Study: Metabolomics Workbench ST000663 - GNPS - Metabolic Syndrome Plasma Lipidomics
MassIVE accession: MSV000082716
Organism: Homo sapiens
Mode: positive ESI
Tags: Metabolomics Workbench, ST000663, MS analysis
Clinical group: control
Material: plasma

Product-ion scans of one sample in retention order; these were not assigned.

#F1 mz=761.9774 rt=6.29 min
strong (>30%): 184.0734 185.0764 186.0773
weak (<5%): 187.0805 759.1330 124.9995

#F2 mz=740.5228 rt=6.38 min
strong (>30%): 599.5015 740.5192
medium (5-30%): 313.2727

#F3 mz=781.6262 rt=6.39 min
strong (>30%): 184.0728 759.5709 760.5732 758.5643
medium (5-30%): 761.5790 185.0753 722.4753 598.4876
weak (<5%): 764.5369 579.5283 186.0767 597.4870 576.5058 579.5475

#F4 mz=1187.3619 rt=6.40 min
strong (>30%): 784.5804 806.5656 1187.3551 785.5878 808.5852
medium (5-30%): 746.5669 809.5980 184.0731 747.5692 758.5685 809.5715 797.5805 782.5804 772.5797

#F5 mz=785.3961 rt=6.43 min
strong (>30%): 184.0733
medium (5-30%): 185.0761
weak (<5%): 124.9999 783.0643 86.0974

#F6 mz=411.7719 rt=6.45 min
strong (>30%): 345.2073 411.7708
medium (5-30%): 150.0189
weak (<5%): 295.1940

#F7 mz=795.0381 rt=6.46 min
strong (>30%): 786.5887 785.5836 184.0727 787.5916 784.5815
medium (5-30%): 605.5492 185.0753
weak (<5%): 788.5875 186.0781 795.0500 735.4869 579.5413 125.0006 785.4125

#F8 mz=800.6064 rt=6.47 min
strong (>30%): 800.5955 184.0725 785.5884 798.5903 797.5867 786.5891 784.5735
medium (5-30%): 796.5682 773.5839 774.5891 185.0765 772.5781 186.0789 787.5904

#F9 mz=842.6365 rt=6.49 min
strong (>30%): 784.5831
medium (5-30%): 842.6321 184.0728

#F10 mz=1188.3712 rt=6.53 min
strong (>30%): 784.5848 808.5835 785.5883
medium (5-30%): 1188.3546 772.5842 773.5834 766.5731 184.0731 786.5855 810.5880 767.5765
weak (<5%): 806.5632 809.5909 792.5840

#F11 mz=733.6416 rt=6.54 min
strong (>30%): 184.0730 185.0760
medium (5-30%): 186.0774
weak (<5%): 715.5987 124.9997 731.2631

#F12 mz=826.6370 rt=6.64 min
strong (>30%): 768.5919
medium (5-30%): 184.0734 766.5790 826.6473
weak (<5%): 767.5255 184.0984 186.0776 185.0721

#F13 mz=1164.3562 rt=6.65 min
strong (>30%): 760.5804 761.5870 1164.3566 772.5849
medium (5-30%): 773.5867 784.5798 184.0736 808.5891 782.5673 762.5924 769.5943 785.5831 774.5879 783.5687

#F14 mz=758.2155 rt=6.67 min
strong (>30%): 184.0731
weak (<5%): 124.9991 739.6078 755.1826 86.0977

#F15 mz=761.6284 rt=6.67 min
strong (>30%): 184.0728 185.0754
medium (5-30%): 759.1415 124.9998
weak (<5%): 86.0975 497.3407 184.9613 496.3393 578.5196 166.0613 505.3459

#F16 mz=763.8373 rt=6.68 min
strong (>30%): 184.0732 185.0762 186.0776
medium (5-30%): 187.0802
weak (<5%): 761.1351 124.9998 761.5847 86.0973

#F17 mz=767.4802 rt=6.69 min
strong (>30%): 626.5188 184.0717
medium (5-30%): 625.5111 757.6142 185.0742
weak (<5%): 583.5356 760.5967 765.1017 758.5624 124.9987 581.5240 342.3144 577.5132 201.1616

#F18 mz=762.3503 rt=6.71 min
strong (>30%): 184.0730
medium (5-30%): 185.0759
weak (<5%): 125.0000 86.0974 186.0772 759.1460

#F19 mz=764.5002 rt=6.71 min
strong (>30%): 184.0729 579.5334 185.0752 186.0767
medium (5-30%): 761.5884 187.0794 760.5911 749.5736 125.0015
weak (<5%): 86.0980 762.5760 748.5714 762.1193 762.6038

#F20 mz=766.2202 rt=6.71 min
strong (>30%): 184.0725 580.5315 185.0738 186.0763 625.5258
medium (5-30%): 187.0808 188.0822 580.5618 764.6020 760.6072
weak (<5%): 70.0703

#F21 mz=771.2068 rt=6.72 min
strong (>30%): 184.0726 762.5894 761.5844 763.5919
medium (5-30%): 760.5776 764.5990 185.0767
weak (<5%): 186.0759 124.9999 86.0975 768.1286 761.6604

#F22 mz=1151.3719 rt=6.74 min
strong (>30%): 760.5826 782.5641 1151.3632
medium (5-30%): 761.5848 748.5816 184.0717 723.4889
weak (<5%): 781.5879 780.5759 762.5853 783.5799 774.5952 745.5965 599.4948

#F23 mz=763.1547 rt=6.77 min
strong (>30%): 184.0732
medium (5-30%): 185.0761 186.0773
weak (<5%): 124.9996 760.1424 86.0974 760.5820

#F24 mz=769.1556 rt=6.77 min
strong (>30%): 760.5823 184.0729
medium (5-30%): 627.5336
weak (<5%): 761.5854 125.0000 528.3421

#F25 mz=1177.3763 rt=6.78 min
strong (>30%): 760.5842 834.6006 786.6003 1177.3594
medium (5-30%): 761.5880 808.5787 782.5666 184.0733 787.6013 798.6027 748.5787 810.5818 799.6057 762.5937

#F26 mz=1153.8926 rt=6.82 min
strong (>30%): 760.5860 787.5990 786.6088 761.5957
medium (5-30%): 762.6046 184.0753 810.5937 786.6402 761.5711 811.6126
weak (<5%): 834.6008 760.5416 761.5593 787.5469

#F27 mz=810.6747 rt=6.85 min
strong (>30%): 184.0730
medium (5-30%): 807.9986 125.0002 524.3699 184.9623
weak (<5%): 86.0977 185.0707 526.3297 184.8500 185.1680 506.3576 627.5346 184.8644 166.0636

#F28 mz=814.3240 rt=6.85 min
strong (>30%): 184.0724 810.5964
medium (5-30%): 185.0758 186.0779 812.6038
weak (<5%): 506.3543 124.9986 810.9686 187.0806 524.3802 526.3877 811.5958 502.3233 786.5786

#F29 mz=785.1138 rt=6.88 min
strong (>30%): 184.0734
medium (5-30%): 185.0760 125.0005
weak (<5%): 766.6437 126.0061

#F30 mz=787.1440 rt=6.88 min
strong (>30%): 184.0734
medium (5-30%): 125.0003 784.0742
weak (<5%): 86.0979 524.3704 184.9618 166.0626 185.0740 603.5331 502.3285 506.3595

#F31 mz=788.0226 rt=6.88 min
strong (>30%): 184.0733 185.0759
medium (5-30%): 785.0788 125.0003
weak (<5%): 86.0978 184.9618 525.3740 524.3705 604.5370 166.0626 503.3301 184.8489

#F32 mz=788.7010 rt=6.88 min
strong (>30%): 184.0731 185.0760
medium (5-30%): 186.0776 786.0728 125.0001
weak (<5%): 86.0975 525.3730 526.3746

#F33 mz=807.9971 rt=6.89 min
strong (>30%): 786.5978 787.6016 184.0731
weak (<5%): 185.0757 788.6030

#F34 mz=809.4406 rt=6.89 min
strong (>30%): 184.0730 788.6067 787.6005 789.6118 786.6011
medium (5-30%): 790.6095 185.0765 626.5262
weak (<5%): 625.5209 186.0777 604.5259 124.9985 791.6516 750.5040

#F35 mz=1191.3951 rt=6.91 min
strong (>30%): 786.5989 810.5974
medium (5-30%): 787.6008 184.0732
weak (<5%): 1191.3828 808.5845 809.5822 774.5988 775.6033 811.5969 788.6052 776.6038

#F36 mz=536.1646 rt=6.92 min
strong (>30%): 281.0512 536.1635 503.1063
medium (5-30%): 415.0367 519.1388 326.9660 299.0610 341.0170 147.0650 221.0841 149.0450 265.0216
weak (<5%): 73.0483 207.0323

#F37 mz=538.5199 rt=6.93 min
strong (>30%): 283.0489 505.1060 281.0509 521.1359 417.0348 282.0506
medium (5-30%): 328.9642 301.0593 343.0168 299.0632 520.5047 147.0649 264.2679 149.0451

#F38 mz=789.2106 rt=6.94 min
strong (>30%): 184.0734
medium (5-30%): 185.0762 186.0774 774.5991 786.6011
weak (<5%): 124.9999 786.0714 86.0975

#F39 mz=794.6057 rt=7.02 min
strong (>30%): 794.5994 653.5488
medium (5-30%): 184.0740
weak (<5%): 792.0390 786.5888 758.5677 554.3541

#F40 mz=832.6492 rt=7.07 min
strong (>30%): 812.6131 774.6014 184.0720 528.3474 506.3575
medium (5-30%): 529.3482 773.5027 649.5154 690.4571 507.3595 629.5514 792.4974 630.5506 811.5919

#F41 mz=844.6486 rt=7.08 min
strong (>30%): 786.5957 659.5954 184.0714
weak (<5%): 785.5292 836.6057 506.3571 784.0554 528.3463 835.5935 529.3572 827.4890 702.4514

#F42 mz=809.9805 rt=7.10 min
strong (>30%): 184.0733
medium (5-30%): 788.6016 787.6031
weak (<5%): 185.0765 789.6124 786.5931 626.5238 791.6481 124.9992 750.5184

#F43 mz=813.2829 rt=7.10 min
strong (>30%): 184.0735
weak (<5%): 125.0001 810.0099 86.0977 185.0769 796.6183 524.3685 795.6068

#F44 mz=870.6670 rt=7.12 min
strong (>30%): 812.6166
medium (5-30%): 870.6625 184.0734

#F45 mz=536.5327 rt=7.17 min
strong (>30%): 536.5330 265.2704 264.2699 266.2749
medium (5-30%): 281.0540 283.2830 284.2842 503.1151 518.5150 326.9647 519.1360 299.0593 221.0870 252.2674

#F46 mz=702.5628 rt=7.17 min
strong (>30%): 339.2881 364.2598 561.5225
medium (5-30%): 313.2748 390.2767 311.2587
weak (<5%): 462.2943 266.2822 279.2683 265.2516 392.2910 308.3026 436.2800 121.1028

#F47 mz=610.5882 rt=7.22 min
strong (>30%): 610.5882 575.5026 338.2740
medium (5-30%): 575.4766 495.4681 59.0630 221.0855 608.2179

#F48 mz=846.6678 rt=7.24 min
strong (>30%): 788.6109
medium (5-30%): 184.0728

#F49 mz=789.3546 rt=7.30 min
strong (>30%): 184.0735
weak (<5%): 185.0762 124.9999 786.0860 86.0980 524.3705

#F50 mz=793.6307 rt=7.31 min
strong (>30%): 793.6314
medium (5-30%): 184.0739 186.0766 185.0782
weak (<5%): 187.0810 791.6392 791.6074 188.0862 579.5845

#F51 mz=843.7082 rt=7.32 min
strong (>30%): 785.6508
medium (5-30%): 184.0733 826.6743 843.7131 785.5975
weak (<5%): 646.6221 808.6553 838.6397 646.5881 664.6197 793.4172 664.6470 767.6194 783.1879

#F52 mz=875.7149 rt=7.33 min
strong (>30%): 788.6149
medium (5-30%): 184.0725
weak (<5%): 817.6456 185.0733

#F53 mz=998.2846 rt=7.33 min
strong (>30%): 998.2876
medium (5-30%): 371.1015 355.0693 429.0826 503.0991 445.1169 429.1053 281.0500 963.2325
weak (<5%): 223.0683 503.1141 963.2697 359.0165 963.1924

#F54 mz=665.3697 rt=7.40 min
strong (>30%): 567.2625 665.3699 623.3223
medium (5-30%): 511.2025 215.1408 159.0792 315.1384 485.2775 361.1010 297.1219 417.1642 305.0305 279.1101 259.0762

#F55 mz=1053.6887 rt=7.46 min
strong (>30%): 1053.6875 1018.6508
medium (5-30%): 219.1747 1036.6586 582.3175 962.5877 800.4840 906.5293 744.4233 980.5975 752.4628 878.5325
weak (<5%): 822.4719 211.1329

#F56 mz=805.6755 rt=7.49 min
strong (>30%): 805.6689
medium (5-30%): 184.0737
weak (<5%): 664.5823 776.0878 746.5982 444.3252 747.6011 445.3307 788.6545 746.4957 185.0753 362.2797 795.6369 361.2710

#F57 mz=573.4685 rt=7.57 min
strong (>30%): 59.0633
medium (5-30%): 300.2799 313.2805

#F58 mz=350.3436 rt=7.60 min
strong (>30%): 350.3400
medium (5-30%): 112.0779 279.2409 333.2794
weak (<5%): 154.1301 333.2086 69.0737

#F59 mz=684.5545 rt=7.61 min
strong (>30%): 684.5530 339.2900 649.5155 667.5319
medium (5-30%): 385.2814 429.0858 667.4891 311.2375 411.3141 355.0647 363.2840 175.1489 667.4641 341.0290

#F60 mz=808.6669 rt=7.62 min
strong (>30%): 790.6569 628.5972 184.0743
medium (5-30%): 610.5870 749.4937 264.2703 262.2505 625.5145 603.5380 773.6109 625.5576 749.5233 750.6280
weak (<5%): 805.9789

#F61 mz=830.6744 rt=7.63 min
strong (>30%): 772.6243 184.0730
medium (5-30%): 770.6083 185.0767 821.6465 638.5839 394.1724 813.6539 762.5893
weak (<5%): 387.2871 824.6388 125.0012 668.6355 663.4779

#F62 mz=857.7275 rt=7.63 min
strong (>30%): 799.6648
medium (5-30%): 184.0732
weak (<5%): 195.0432

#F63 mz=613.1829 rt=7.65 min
strong (>30%): 613.1843
medium (5-30%): 358.0679 357.0673 577.5164 356.0647 403.9903
weak (<5%): 267.0009 282.0497 284.0447 222.0837 355.0720 338.2762 356.0858 268.9997

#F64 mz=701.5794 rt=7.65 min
strong (>30%): 495.2673 551.3257 439.1954
medium (5-30%): 607.3968 571.4163 701.5860 184.0742 663.4521

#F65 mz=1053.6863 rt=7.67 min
strong (>30%): 1053.6853 219.1753
medium (5-30%): 1036.6506 980.5762 993.6149 724.3926 211.1369
weak (<5%): 498.2715 993.6587 933.6417 924.5364 818.4816 506.2234 498.2534

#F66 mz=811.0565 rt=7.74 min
strong (>30%): 751.5808 627.5828
medium (5-30%): 184.0728 626.5808
weak (<5%): 627.5343 750.5853 648.6362 146.9857

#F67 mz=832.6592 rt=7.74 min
strong (>30%): 832.6574
medium (5-30%): 774.6340 803.1299 630.6179
weak (<5%): 612.5986 184.0745 774.6677 792.5270 774.5958 517.8570 773.5062 773.5790 670.6429 346.0107

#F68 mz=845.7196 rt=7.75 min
strong (>30%): 787.6667
medium (5-30%): 184.0738 845.7171
weak (<5%): 769.6595

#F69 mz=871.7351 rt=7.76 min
strong (>30%): 813.6837
medium (5-30%): 184.0734 871.7353
weak (<5%): 811.6566 813.6057 812.5641

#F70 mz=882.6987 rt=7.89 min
strong (>30%): 824.6517 882.6882
medium (5-30%): 184.0712
weak (<5%): 464.3386 851.6473 693.6315 828.5710 852.1497 822.6049 776.5971 835.6732 422.3318 823.6788 824.7565

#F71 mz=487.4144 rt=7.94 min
strong (>30%): 427.3606 165.0894 203.1053 191.1062
medium (5-30%): 415.3484 427.3498 151.0758 263.1673 429.3659 175.0793 175.1097 162.9445
weak (<5%): 151.0626

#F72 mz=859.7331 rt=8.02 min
strong (>30%): 801.6827 859.7205
medium (5-30%): 184.0739
weak (<5%): 841.7070 842.5944 783.6750 617.5083 772.5846 764.4852

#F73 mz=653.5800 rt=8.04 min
strong (>30%): 653.5782 59.0632
medium (5-30%): 620.5143
weak (<5%): 380.2841 617.6097 355.2795 379.2901 355.3110 564.4481 60.0656 620.4809 618.5483

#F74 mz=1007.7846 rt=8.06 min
strong (>30%): 617.5099 413.2652 1007.7839
medium (5-30%): 934.6199 312.2043 311.2020 219.1738 878.5448 821.4911 220.1766
weak (<5%): 255.1383 877.5535 256.1424 822.4758

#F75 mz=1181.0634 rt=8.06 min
strong (>30%): 612.5533 577.5145 551.5057 1181.0480
medium (5-30%): 617.5125 586.5543 339.2907 569.5087 586.5369 369.3498 313.2720 586.4563 585.4625 586.5074

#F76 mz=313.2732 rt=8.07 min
strong (>30%): 313.2747
medium (5-30%): 149.0239 91.0569 71.0873
weak (<5%): 57.0744 109.1034 205.0846 85.1037 95.0927 239.2437 57.0364 121.0323 97.1025 81.0736

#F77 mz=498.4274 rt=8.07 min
strong (>30%): 498.4320 165.0928
medium (5-30%): 429.3886 70.0669

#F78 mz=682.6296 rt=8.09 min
strong (>30%): 665.4631 682.6252 88.1143 339.2924
medium (5-30%): 609.4128 665.4368 603.5458 647.5449 553.3382 383.3033 664.6099 369.3511 496.2578 609.3966

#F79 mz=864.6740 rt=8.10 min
strong (>30%): 864.6833
medium (5-30%): 847.4432 184.0744
weak (<5%): 685.6370 805.6164 579.5302 805.5450 777.6432 847.3937 551.4690 806.5789

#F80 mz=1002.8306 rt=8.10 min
strong (>30%): 391.2853 577.5160 612.5559
medium (5-30%): 1002.8279 149.0250 339.2878 313.2750 595.5349 279.1612 261.1510
weak (<5%): 643.5332 984.7704 408.3161 167.0346

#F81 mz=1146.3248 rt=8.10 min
strong (>30%): 1146.3213
medium (5-30%): 371.1025 355.0713 445.1195 429.0883 1111.2704 1111.3043
weak (<5%): 503.1095 341.0182 889.2299 281.0514 519.1380 221.0830 267.0014

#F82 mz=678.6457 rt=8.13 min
strong (>30%): 678.6487
medium (5-30%): 379.2833 381.3000 59.0632 601.5239 661.4529 601.5042
weak (<5%): 661.5176 661.5478 580.5392 660.6240 620.5142 291.2278 602.5954

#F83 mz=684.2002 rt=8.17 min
strong (>30%): 684.2016 429.0877
medium (5-30%): 341.0190 355.0678 221.0842
weak (<5%): 359.0311 281.0506 400.9827 207.0311 267.0020 489.0589 295.1038 225.0419 475.0012

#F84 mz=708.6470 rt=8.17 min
strong (>30%): 88.1145 667.2173 663.4725
medium (5-30%): 690.6686 663.4471 341.2870 88.0776 184.0724

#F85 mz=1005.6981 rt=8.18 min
strong (>30%): 1005.7064 932.6094 311.2008
medium (5-30%): 876.5475 255.1380 219.1751 988.6723 423.3192 820.4980 367.2625 199.0749 764.4319 988.7130
weak (<5%): 820.4686

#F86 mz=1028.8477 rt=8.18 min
strong (>30%): 603.5340 391.2826 638.5687
medium (5-30%): 149.0228 339.2900 1028.8459 261.1431
weak (<5%): 621.5361 279.1624 341.3111 167.0339 113.1315 621.5564 390.0221

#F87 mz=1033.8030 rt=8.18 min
strong (>30%): 643.5259 1033.7952 413.2690
weak (<5%): 643.5795 603.5207 413.3060 219.1746 301.1499 839.6884 838.6949

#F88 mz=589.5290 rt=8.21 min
strong (>30%): 589.5306 59.0641

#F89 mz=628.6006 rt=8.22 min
strong (>30%): 628.5982 593.5406
medium (5-30%): 411.3463 262.2483 371.1008 264.2692 355.0653 439.3812 445.1213 592.5421 223.0670 281.0538 329.2940 429.0875

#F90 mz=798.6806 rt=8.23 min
strong (>30%): 780.6700 798.6760 618.6149
medium (5-30%): 391.2834 264.2697 600.6052 149.0232
weak (<5%): 636.6269 250.2544 184.0726 252.2710 279.1572 282.2791 588.6088

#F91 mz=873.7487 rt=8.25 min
strong (>30%): 815.6983
medium (5-30%): 184.0737 873.7469
weak (<5%): 797.6869
